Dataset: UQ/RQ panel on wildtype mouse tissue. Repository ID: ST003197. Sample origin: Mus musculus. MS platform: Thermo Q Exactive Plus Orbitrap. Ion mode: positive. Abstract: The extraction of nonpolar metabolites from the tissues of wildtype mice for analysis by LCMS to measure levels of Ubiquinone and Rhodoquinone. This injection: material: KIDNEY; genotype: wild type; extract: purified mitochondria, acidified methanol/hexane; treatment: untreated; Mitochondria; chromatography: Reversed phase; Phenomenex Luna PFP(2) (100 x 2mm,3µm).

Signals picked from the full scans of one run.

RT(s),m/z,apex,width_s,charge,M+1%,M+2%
392,877.726,1.5e6,10,1,60,18
392,851.711,5.1e5,11,1,59,18
392,820.741,3.4e5,8,1,56,20
394,825.696,2.1e5,9,1,53,17
402,929.757,2.4e5,14,1,68,-
403,924.804,3.1e5,10,1,75,-
408,860.773,2.9e5,7,1,60,-
408,886.791,2.5e5,8,1,62,31
408,865.728,2.2e5,7,1,68,-
408,891.743,1.9e5,7,1,59,-
414,640.589,2.7e5,38,1,45,-
418,921.730,5.4e5,10,1,64,28
419,900.802,1.7e6,8,1,63,24
419,905.758,1.1e6,11,1,62,21
420,601.525,1.8e5,7,-,-,-
421,874.787,2.1e6,9,1,62,21
423,879.743,1.3e6,13,1,60,21
423,895.715,7.4e5,12,1,62,27
424,832.241,8.7e5,10,1,81,67
426,848.771,9.9e5,12,1,59,20
428,853.726,8.3e5,11,1,60,19
428,822.756,2.1e5,11,-,-,-
428,869.700,4.0e5,14,1,57,-
428,827.712,1.6e5,10,1,55,17
436,669.623,2.1e5,33,-,-,-
438,668.620,4.7e5,33,-,-,-
443,893.758,2.4e5,9,1,63,-
444,888.803,2.5e5,9,1,66,30
444,867.743,1.9e5,10,1,55,-
445,862.787,1.8e5,10,1,65,27
449,638.608,2.4e5,35,-,-,-
451,696.651,3.7e5,26,1,48,14
457,933.790,2.2e5,7,1,63,24
458,907.774,8.5e5,13,1,66,22
458,928.836,2.0e5,8,1,65,-
459,902.819,9.0e5,11,1,65,26
459,923.750,4.5e5,14,1,63,28
461,876.803,9.4e5,12,1,61,21
462,881.760,8.3e5,16,1,60,20
464,897.732,4.7e5,18,1,62,28
467,871.717,2.5e5,15,1,64,-
468,850.787,4.4e5,15,-,-,-
469,855.742,5.0e5,13,1,57,19
469,851.791,2.5e5,14,-,-,-
476,666.639,1.6e5,48,1,49,-
507,680.482,1.9e5,118,-,-,-
508,906.260,5.5e5,14,1,89,80
512,935.807,1.7e5,12,1,60,23
517,910.795,2.5e5,14,-,-,-
517,905.842,1.8e5,14,-,-,-
517,926.768,2.1e5,13,1,47,-
518,925.765,3.3e5,13,-,-,-
519,904.836,2.8e5,15,-,-,-
519,909.791,3.8e5,13,-,-,-
526,883.776,2.3e5,14,-,-,-
527,899.749,2.1e5,15,1,70,-
529,878.819,1.8e5,16,1,61,-
582,786.499,1.5e6,2,1,48,-
582,608.386,5.8e5,1,1,30,8
582,828.548,4.4e5,2,1,50,-
582,652.411,3.8e5,1,1,33,9
582,696.435,2.4e5,1,1,34,13
582,613.341,1.8e5,2,1,33,-
582,830.575,2.0e5,1,-,-,-
582,836.620,7.5e5,2,1,43,18
582,764.523,3.0e7,4,1,48,-
582,790.538,2.0e7,4,1,52,-
582,624.506,7.1e5,4,-,-,-
582,762.620,4.3e5,1,-,-,-
582,857.418,3.8e5,4,-,-,-
582,926.756,3.5e5,5,1,55,-
582,802.485,3.5e5,3,-,-,-
582,785.604,2.5e5,3,-,-,-
582,764.814,2.1e5,3,-,-,-
583,792.979,7.7e5,2,-,-,-
583,797.589,1.8e5,5,-,-,-
583,830.567,1.8e5,2,-,-,-
583,820.924,1.7e5,0,-,-,-
583,722.511,1.6e6,4,1,47,-
583,867.447,3.4e5,3,-,-,-
583,793.477,3.2e5,1,-,-,-
583,898.729,2.3e5,6,1,58,-
583,764.233,1.8e5,3,-,-,-
583,772.526,2.3e6,3,1,49,-
583,847.455,1.7e6,3,1,71,-
583,623.502,1.6e6,4,-,-,-
583,820.444,1.3e6,3,-,-,-
583,805.990,9.3e5,3,1,67,-
583,885.456,4.5e5,3,-,-,-
583,834.941,4.4e5,2,1,45,23
583,818.996,3.8e5,2,-,-,-
583,819.479,3.7e5,3,-,-,-
583,804.580,3.4e5,2,-,-,-
583,821.442,2.3e6,3,1,74,-
583,853.448,2.3e5,3,2,80,-
583,754.571,2.3e5,3,-,-,-
583,820.952,1.7e5,1,-,-,-
583,738.507,1.2e6,3,-,-,-
583,846.455,1.0e6,3,-,-,-
583,834.449,5.1e5,2,-,-,-
583,821.937,3.9e5,2,1,67,-
583,970.366,3.3e5,2,1,67,44
583,789.492,2.6e5,2,-,-,-
583,833.943,2.4e5,2,-,-,-
583,847.960,2.0e5,2,-,-,-
583,650.520,4.9e5,4,-,-,-
583,901.743,4.8e5,6,1,35,-
583,814.529,3.5e5,3,-,-,-
583,820.010,2.8e5,2,-,-,-
583,996.385,2.2e5,2,1,56,32
583,829.453,1.8e5,3,-,-,-
584,752.549,5.9e5,4,-,-,-
584,739.511,5.3e5,3,-,-,-
584,859.434,4.9e5,4,1,72,-
584,809.932,2.0e5,1,-,-,-
584,802.012,1.9e5,3,-,-,-
584,786.603,1.8e6,2,-,-,-
584,823.445,8.0e5,3,-,-,-
584,793.987,7.5e5,3,2,56,-
584,849.458,5.1e5,3,1,56,-
584,780.982,5.0e5,2,-,-,-
584,796.588,4.8e5,5,-,-,-
584,781.471,4.5e5,2,-,-,-
584,883.430,3.3e5,4,1,79,-
584,778.581,2.9e5,21,-,-,-
584,826.446,2.7e5,3,-,-,-
584,809.450,2.3e5,2,-,-,-
584,803.486,2.3e5,3,-,-,-
584,815.528,2.2e5,2,2,79,-
584,714.507,2.1e5,3,-,-,-
584,909.503,2.0e5,2,-,-,-
584,852.448,1.9e5,2,2,86,-
584,854.443,1.8e5,2,-,-,-
584,835.448,4.4e5,3,-,-,-
584,893.460,3.3e5,3,1,69,-
584,807.995,2.3e5,3,-,-,-
584,830.453,1.8e5,2,-,-,-
584,863.472,1.8e5,2,-,-,-
584,785.480,1.8e5,2,-,-,-
584,871.460,1.7e5,1,-,-,-
584,784.989,2.6e5,3,-,-,-
584,815.007,2.0e5,1,-,-,-
584,909.486,1.8e5,2,-,-,-
584,824.452,4.5e5,4,-,-,-
584,781.991,3.6e5,2,1,35,41
584,865.448,2.2e5,3,-,-,-
584,792.563,4.3e6,7,-,-,-
584,649.518,1.0e6,4,-,-,-
584,797.446,8.0e5,2,-,-,-
584,805.462,3.6e5,3,-,-,-
584,770.579,3.5e5,2,-,-,-
584,844.440,3.0e5,3,1,75,-
584,753.556,2.9e5,3,-,-,-
584,804.451,2.1e5,3,-,-,-
584,900.740,8.7e5,6,-,-,-
584,812.618,6.8e5,3,-,-,-
584,798.429,5.2e5,3,1,36,-
584,869.460,3.6e5,3,1,82,46
584,868.457,2.9e5,3,-,-,-
584,728.560,2.6e5,3,-,-,-
584,797.007,2.4e5,1,-,-,-
584,841.429,2.2e5,3,-,-,-
584,798.004,2.2e5,1,-,-,-
584,840.430,2.0e5,2,-,-,-
584,795.476,2.0e5,2,-,-,-
584,865.963,1.9e5,2,-,-,-
584,864.453,1.8e5,3,-,-,-
584,768.981,1.7e5,2,1,47,-
584,825.453,3.1e5,3,-,-,-
584,843.443,3.1e5,3,-,-,-
584,886.458,2.9e5,3,1,55,41
584,837.552,2.7e5,1,-,-,-
584,831.441,2.1e5,1,1,62,-
584,840.422,1.9e5,2,-,-,-
584,799.450,1.9e5,2,-,-,-
584,851.456,1.9e5,3,2,74,-
584,804.990,1.8e5,1,-,-,-
584,892.456,1.8e5,4,-,-,-
584,785.992,1.8e5,2,1,47,-
584,827.445,1.7e5,1,-,-,-
584,796.445,6.0e5,3,-,-,-
584,780.581,2.9e5,3,-,-,-
584,861.449,2.5e5,4,1,85,-
585,833.433,2.8e5,4,-,-,-
585,858.420,2.5e5,4,-,-,-
585,804.588,2.4e5,3,-,-,-
586,806.570,8.9e6,18,1,54,-
586,782.569,6.9e6,19,1,51,-
586,742.529,2.4e6,15,-,-,-
586,834.603,2.3e6,19,1,52,-
586,784.589,1.3e6,19,-,-,-
586,833.587,5.1e5,35,-,-,-
586,818.607,4.6e5,18,1,49,-
586,822.620,2.1e5,12,-,-,-
586,745.581,1.7e5,2,-,-,-
586,748.527,7.7e6,36,-,-,-
586,787.600,9.7e5,18,-,-,-
586,762.604,5.1e5,16,-,-,-
586,788.639,9.8e5,12,1,41,-
586,740.523,2.1e7,14,1,45,-
